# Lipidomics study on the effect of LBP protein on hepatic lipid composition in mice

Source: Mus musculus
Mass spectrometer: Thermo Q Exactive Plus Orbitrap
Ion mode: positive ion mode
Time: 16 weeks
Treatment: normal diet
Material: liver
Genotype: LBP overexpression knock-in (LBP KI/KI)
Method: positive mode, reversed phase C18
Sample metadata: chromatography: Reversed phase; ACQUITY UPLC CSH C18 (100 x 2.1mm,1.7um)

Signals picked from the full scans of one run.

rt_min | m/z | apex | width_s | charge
20.26 | 420.9909 | 1.1e5 | 38 | -
20.26 | 861.7717 | 8.1e4 | 12 | -
20.26 | 1662.4846 | 7.7e4 | 13 | -
20.26 | 428.9571 | 6.5e4 | 9 | -
20.28 | 330.3017 | 1.1e5 | 53 | -
20.28 | 290.2703 | 9.4e4 | 26 | -
20.28 | 374.2918 | 8.2e4 | 22 | -
20.28 | 257.2680 | 7.0e4 | 9 | -
20.30 | 262.0514 | 3.1e5 | 91 | -
20.30 | 210.0806 | 1.9e5 | 31 | -
20.30 | 232.0624 | 1.2e5 | 22 | -
20.30 | 464.8460 | 9.2e4 | 15 | -
20.30 | 335.8702 | 8.7e4 | 15 | -
20.30 | 485.3618 | 8.0e4 | 11 | -
20.30 | 473.2671 | 7.5e4 | 16 | -
20.33 | 892.8225 | 2.6e5 | 7 | -
20.33 | 432.2824 | 2.5e5 | 23 | -
20.33 | 925.7484 | 2.0e5 | 50 | -
20.33 | 393.1021 | 1.5e5 | 24 | -
20.33 | 571.4643 | 8.6e4 | 13 | -
20.35 | 277.9115 | 4.3e5 | 30 | -
20.35 | 310.0099 | 1.4e5 | 44 | -
20.35 | 869.7609 | 1.0e5 | 14 | -
20.35 | 532.8337 | 8.5e4 | 18 | -
20.35 | 685.4393 | 6.7e4 | 10 | -
20.37 | 365.1071 | 1.2e6 | 25 | 1
20.37 | 845.7043 | 8.3e5 | 16 | 1
20.37 | 875.7398 | 3.2e5 | 23 | 1
20.37 | 476.3090 | 2.0e5 | 18 | -
20.37 | 817.6737 | 9.4e4 | 11 | -
20.37 | 394.8398 | 9.2e4 | 11 | -
20.37 | 306.9745 | 7.6e4 | 14 | -
20.37 | 346.9003 | 7.6e4 | 22 | -
20.37 | 403.8583 | 7.3e4 | 17 | -
20.37 | 255.1238 | 7.1e4 | 26 | -
20.37 | 500.3975 | 7.0e4 | 33 | -
20.40 | 871.7200 | 4.9e5 | 15 | 1
20.40 | 564.3619 | 1.6e5 | 19 | -
20.40 | 927.7830 | 1.0e5 | 22 | -
20.42 | 899.7510 | 7.1e5 | 22 | 1
20.42 | 520.3355 | 2.0e5 | 18 | -
20.42 | 267.9630 | 1.5e5 | 29 | -
20.42 | 363.9457 | 1.2e5 | 22 | -
20.42 | 261.1324 | 1.2e5 | 71 | -
20.42 | 314.8869 | 9.3e4 | 14 | -
20.44 | 345.8992 | 4.8e5 | 31 | -
20.44 | 295.9581 | 4.7e5 | 24 | -
20.44 | 228.2699 | 1.9e5 | 25 | -
20.44 | 903.7711 | 1.7e5 | 16 | -
20.44 | 312.8900 | 1.7e5 | 15 | -
20.44 | 608.3895 | 1.6e5 | 17 | -
20.44 | 652.4162 | 1.2e5 | 17 | -
20.44 | 218.9210 | 1.2e5 | 29 | -
20.44 | 696.4427 | 8.8e4 | 17 | -
20.44 | 305.1588 | 8.6e4 | 32 | -
20.44 | 316.8857 | 7.2e4 | 15 | -
20.47 | 216.9240 | 3.5e5 | 22 | -
20.47 | 413.2682 | 1.9e5 | 60 | -
20.47 | 352.8994 | 1.6e5 | 25 | -
20.47 | 433.0952 | 1.3e5 | 19 | -
20.47 | 308.8598 | 1.2e5 | 28 | -
20.47 | 448.8660 | 1.0e5 | 24 | -
20.47 | 431.9341 | 8.6e4 | 17 | -
20.47 | 929.7966 | 7.5e4 | 22 | -
20.47 | 281.9060 | 7.4e4 | 18 | -
20.47 | 205.0695 | 7.2e4 | 21 | -
20.47 | 681.4979 | 6.9e4 | 15 | -
20.47 | 539.8346 | 6.8e4 | 17 | -
20.49 | 512.8232 | 7.0e4 | 17 | -
20.49 | 275.8936 | 6.9e4 | 18 | -
20.54 | 902.8216 | 1.0e6 | 7 | 1
20.54 | 848.7746 | 8.9e5 | 6 | 1
20.54 | 872.7762 | 7.2e5 | 6 | 1
20.54 | 900.8074 | 6.6e5 | 6 | 1
20.54 | 898.7916 | 4.1e5 | 7 | 1
20.54 | 413.8872 | 3.7e5 | 31 | 1
20.54 | 846.7600 | 3.1e5 | 7 | 1
20.54 | 924.8088 | 2.3e5 | 7 | -
20.54 | 890.7828 | 1.8e5 | 7 | -
20.54 | 870.7619 | 1.1e5 | 14 | -
20.54 | 392.9959 | 9.2e4 | 28 | -
20.54 | 243.9431 | 8.4e4 | 25 | -
20.54 | 447.9071 | 8.0e4 | 21 | -
20.54 | 490.8728 | 7.7e4 | 18 | -
20.54 | 414.8711 | 7.7e4 | 32 | -
20.56 | 420.8874 | 2.6e5 | 24 | -
20.56 | 301.1422 | 2.3e5 | 49 | -
20.56 | 488.8757 | 2.1e5 | 21 | -
20.56 | 556.8637 | 1.8e5 | 23 | -
20.56 | 624.8523 | 1.4e5 | 20 | -
20.56 | 617.8521 | 9.2e4 | 20 | -
20.58 | 692.8398 | 1.3e5 | 20 | -
20.58 | 828.8158 | 7.0e4 | 15 | -
20.58 | 558.8616 | 6.7e4 | 14 | -
20.60 | 294.9405 | 2.8e5 | 25 | -
20.60 | 481.8754 | 2.6e5 | 27 | -
20.60 | 549.8633 | 2.3e5 | 27 | -
20.60 | 608.8813 | 1.5e5 | 20 | -
20.60 | 589.8565 | 1.4e5 | 18 | -
20.60 | 472.9050 | 1.3e5 | 17 | -
20.60 | 453.8800 | 1.2e5 | 25 | -
20.60 | 760.8269 | 1.0e5 | 20 | -
20.60 | 422.8845 | 9.4e4 | 23 | -
20.60 | 786.8299 | 6.9e4 | 11 | -
20.63 | 498.9042 | 1.1e6 | 18 | 1
20.63 | 362.9282 | 1.1e6 | 21 | 1
20.63 | 702.8683 | 5.0e5 | 17 | 1
20.63 | 232.1169 | 3.1e5 | 35 | -
20.63 | 906.8411 | 2.0e5 | 13 | -
20.63 | 540.8931 | 1.5e5 | 18 | -
20.63 | 582.8659 | 1.2e5 | 18 | -
20.63 | 974.8191 | 1.1e5 | 13 | -
20.63 | 685.8393 | 1.0e5 | 21 | -
20.63 | 753.8277 | 8.8e4 | 18 | -
20.63 | 680.8737 | 7.5e4 | 18 | -
20.63 | 458.8333 | 7.0e4 | 35 | -
20.65 | 566.8919 | 7.6e5 | 18 | 1
20.65 | 634.8804 | 5.4e5 | 15 | 1
20.65 | 770.8559 | 3.4e5 | 15 | 1
20.65 | 838.8437 | 2.9e5 | 15 | -
20.65 | 446.8902 | 2.0e5 | 21 | -
20.65 | 644.8361 | 1.9e5 | 20 | -
20.65 | 572.8499 | 1.2e5 | 20 | -
20.65 | 650.8548 | 8.2e4 | 20 | -
20.65 | 1042.8099 | 7.3e4 | 10 | -
20.67 | 430.9163 | 1.7e6 | 20 | 1
20.67 | 508.8600 | 3.2e5 | 21 | -
20.67 | 712.8235 | 1.6e5 | 15 | -
20.67 | 514.8781 | 1.5e5 | 21 | -
20.67 | 696.8510 | 1.5e5 | 21 | -
20.67 | 764.8390 | 1.3e5 | 20 | -
20.67 | 780.8117 | 1.2e5 | 17 | -
20.67 | 832.8267 | 1.0e5 | 17 | -
20.67 | 364.1234 | 8.7e4 | 24 | -
20.67 | 270.9792 | 7.8e4 | 28 | -
20.67 | 718.8422 | 7.6e4 | 17 | -
20.67 | 534.8755 | 7.3e4 | 27 | -
20.70 | 356.9112 | 3.4e5 | 44 | -
20.70 | 242.9269 | 2.5e5 | 28 | -
20.70 | 300.8970 | 2.3e5 | 28 | -
20.70 | 576.8476 | 2.3e5 | 20 | -
20.70 | 368.8849 | 2.2e5 | 27 | -
20.70 | 408.9214 | 2.1e5 | 27 | -
20.70 | 628.8632 | 2.0e5 | 21 | -
20.70 | 853.7358 | 1.6e5 | 18 | -
20.70 | 504.8618 | 1.6e5 | 18 | -
20.70 | 317.9042 | 1.6e5 | 41 | -
20.70 | 378.9022 | 1.4e5 | 21 | -
20.70 | 905.7641 | 1.4e5 | 17 | -
20.70 | 476.9093 | 1.4e5 | 23 | -
20.70 | 903.7713 | 1.2e5 | 10 | -
20.70 | 544.8971 | 1.2e5 | 21 | -
20.70 | 640.8373 | 9.4e4 | 21 | -
20.70 | 708.8248 | 8.4e4 | 17 | -
20.70 | 776.8108 | 7.3e4 | 14 | -
20.70 | 916.7892 | 7.0e4 | 17 | -
20.70 | 754.8122 | 6.8e4 | 17 | -
20.70 | 670.8507 | 6.6e4 | 17 | -
20.72 | 424.8991 | 4.9e5 | 30 | -
20.72 | 440.8719 | 4.2e5 | 25 | -
20.72 | 492.8871 | 3.8e5 | 25 | -
20.72 | 560.8748 | 2.9e5 | 23 | -
20.72 | 436.8733 | 1.8e5 | 21 | -
20.72 | 340.9335 | 1.6e5 | 31 | -
20.72 | 232.9093 | 1.4e5 | 28 | -
20.72 | 612.8854 | 1.1e5 | 18 | -
20.72 | 618.8357 | 7.8e4 | 22 | -
20.72 | 909.7923 | 7.3e4 | 14 | -
20.72 | 236.9083 | 6.6e4 | 34 | -
20.75 | 304.8962 | 5.5e5 | 37 | -
20.77 | 372.8839 | 2.6e5 | 32 | -
20.77 | 272.9459 | 2.2e5 | 38 | -
20.77 | 686.8230 | 8.4e4 | 14 | -
20.77 | 550.8460 | 8.0e4 | 27 | -
20.79 | 482.8595 | 8.3e4 | 31 | -
20.79 | 554.8566 | 7.4e4 | 28 | -
20.82 | 502.8430 | 8.0e4 | 38 | -
20.84 | 378.8405 | 7.9e4 | 34 | -
20.86 | 570.8307 | 6.6e4 | 30 | -
20.93 | 310.8525 | 8.1e4 | 38 | -
21.00 | 901.7655 | 3.9e5 | 7 | 1
21.03 | 850.7901 | 1.6e6 | 4 | 1
21.03 | 902.8205 | 1.5e6 | 4 | 1
21.03 | 879.7458 | 1.5e6 | 4 | 1
21.03 | 758.5739 | 1.5e6 | 4 | 1
21.03 | 760.5889 | 1.4e6 | 4 | 1
21.03 | 904.8358 | 1.3e6 | 4 | 1
21.03 | 829.7303 | 1.2e6 | 6 | 1
21.03 | 806.5741 | 1.1e6 | 6 | -
21.03 | 897.7347 | 1.1e6 | 6 | 1
21.03 | 873.7357 | 1.1e6 | 7 | 1
21.03 | 848.7749 | 1.1e6 | 4 | 1
21.03 | 786.6051 | 9.7e5 | 6 | -
21.03 | 895.7186 | 9.3e5 | 4 | 1
21.03 | 885.7924 | 9.1e5 | 7 | 1
21.03 | 900.8056 | 8.9e5 | 4 | 1
21.03 | 782.5737 | 8.5e5 | 4 | -
21.03 | 872.7754 | 8.2e5 | 4 | 1
21.03 | 908.8680 | 7.6e5 | 6 | 1
21.03 | 855.7457 | 7.6e5 | 6 | 1
21.03 | 845.7048 | 6.8e5 | 7 | 1
21.03 | 853.7350 | 5.7e5 | 4 | 1
21.03 | 871.7196 | 4.6e5 | 7 | 1
21.03 | 907.7774 | 4.3e5 | 4 | 1
21.03 | 877.7348 | 4.2e5 | 4 | -
21.03 | 905.7619 | 3.6e5 | 4 | -
21.03 | 898.7902 | 3.6e5 | 4 | -
21.03 | 869.7038 | 3.1e5 | 6 | -
21.03 | 923.7481 | 2.5e5 | 6 | -
21.03 | 893.7025 | 2.3e5 | 4 | 1
21.03 | 921.7332 | 2.3e5 | 4 | -
21.03 | 919.7197 | 1.6e5 | 10 | -
21.03 | 867.6883 | 1.3e5 | 9 | -
21.03 | 638.5773 | 1.2e5 | 6 | -
21.03 | 610.5445 | 9.8e4 | 8 | -
21.36 | 360.9906 | 2.4e5 | 6 | -
21.43 | 439.2159 | 9.3e4 | 40 | -
21.57 | 453.2313 | 8.7e4 | 132 | -
21.66 | 874.7902 | 5.4e5 | 25 | 1
21.66 | 881.7622 | 4.2e5 | 29 | 1
21.66 | 879.7468 | 3.3e5 | 24 | -
21.66 | 902.8211 | 3.1e5 | 28 | 1
21.66 | 848.7751 | 1.8e5 | 25 | 1
21.66 | 897.7350 | 1.7e5 | 31 | 1
21.66 | 900.8059 | 1.7e5 | 24 | -
21.66 | 872.7755 | 1.6e5 | 22 | 1
21.66 | 853.7346 | 1.3e5 | 22 | 1
21.66 | 907.7773 | 1.2e5 | 24 | -
21.66 | 877.7354 | 1.2e5 | 21 | -
21.66 | 905.7634 | 8.6e4 | 28 | 1
21.66 | 846.7584 | 7.9e4 | 21 | -
21.69 | 829.7304 | 2.9e5 | 25 | 1
21.69 | 895.7193 | 1.4e5 | 24 | 1
21.69 | 845.7049 | 9.9e4 | 28 | 1
21.69 | 898.7907 | 7.7e4 | 20 | -
21.69 | 826.7820 | 7.7e4 | 25 | -
21.71 | 871.7199 | 7.2e4 | 35 | -
21.73 | 880.7534 | 1.8e5 | 24 | -
21.73 | 901.8090 | 9.5e4 | 25 | -
21.92 | 824.7750 | 5.0e5 | 27 | 1
21.92 | 904.8366 | 2.8e5 | 29 | 1
21.92 | 906.8508 | 1.8e5 | 25 | 1
21.92 | 936.8994 | 7.7e4 | 13 | 1
21.95 | 852.8062 | 1.3e6 | 25 | 1
21.95 | 880.8371 | 9.4e5 | 25 | 1
21.95 | 876.8059 | 7.3e5 | 29 | 1
21.95 | 857.7615 | 5.3e5 | 31 | 1
21.95 | 878.8204 | 4.9e5 | 29 | 1
21.95 | 850.7903 | 3.2e5 | 27 | 1
21.95 | 885.7924 | 2.6e5 | 31 | 1
21.95 | 908.8684 | 2.4e5 | 31 | 1
21.95 | 883.7750 | 2.1e5 | 31 | 1
21.95 | 855.7457 | 1.9e5 | 29 | 1
21.95 | 873.7352 | 1.7e5 | 32 | 1
21.95 | 899.7473 | 8.6e4 | 36 | 1
21.95 | 930.8524 | 6.6e4 | 24 | 1
21.97 | 901.7670 | 7.0e4 | 25 | 1
22.06 | 758.5740 | 3.2e5 | 6 | 1
22.06 | 760.5887 | 2.4e5 | 6 | 1
22.06 | 782.5732 | 1.9e5 | 7 | -
22.06 | 786.6046 | 1.5e5 | 8 | -
22.06 | 806.5737 | 1.3e5 | 7 | -
22.06 | 784.5886 | 9.9e4 | 10 | -
22.06 | 810.6042 | 9.1e4 | 10 | -
22.43 | 758.5742 | 2.1e5 | 7 | -
22.43 | 760.5889 | 1.8e5 | 7 | -
22.43 | 782.5741 | 1.2e5 | 7 | -
22.65 | 786.6052 | 7.7e5 | 10 | -
22.76 | 420.3211 | 1.0e5 | 33 | -
22.79 | 758.5739 | 9.3e5 | 8 | -
22.79 | 760.5886 | 7.2e5 | 8 | -
22.79 | 782.5738 | 5.3e5 | 10 | -
22.85 | 419.3177 | 4.3e5 | 33 | -
22.85 | 901.8087 | 7.1e4 | 24 | -
23.01 | 758.5734 | 1.5e6 | 6 | -
23.01 | 760.5881 | 1.2e6 | 6 | -
23.67 | 274.2752 | 8.5e5 | 6 | 1
23.67 | 876.8054 | 5.5e5 | 6 | 1
23.67 | 874.7893 | 4.0e5 | 6 | 1
23.67 | 415.2134 | 2.0e5 | 7 | -
23.67 | 280.2647 | 1.9e5 | 7 | -
23.67 | 902.8204 | 1.8e5 | 6 | 1
23.67 | 296.2596 | 1.7e5 | 11 | -
23.67 | 904.8353 | 1.7e5 | 10 | -
23.67 | 848.7747 | 1.5e5 | 7 | -
23.67 | 900.8059 | 1.1e5 | 9 | -
23.67 | 872.7755 | 9.9e4 | 10 | -
23.67 | 906.8491 | 6.9e4 | 7 | -
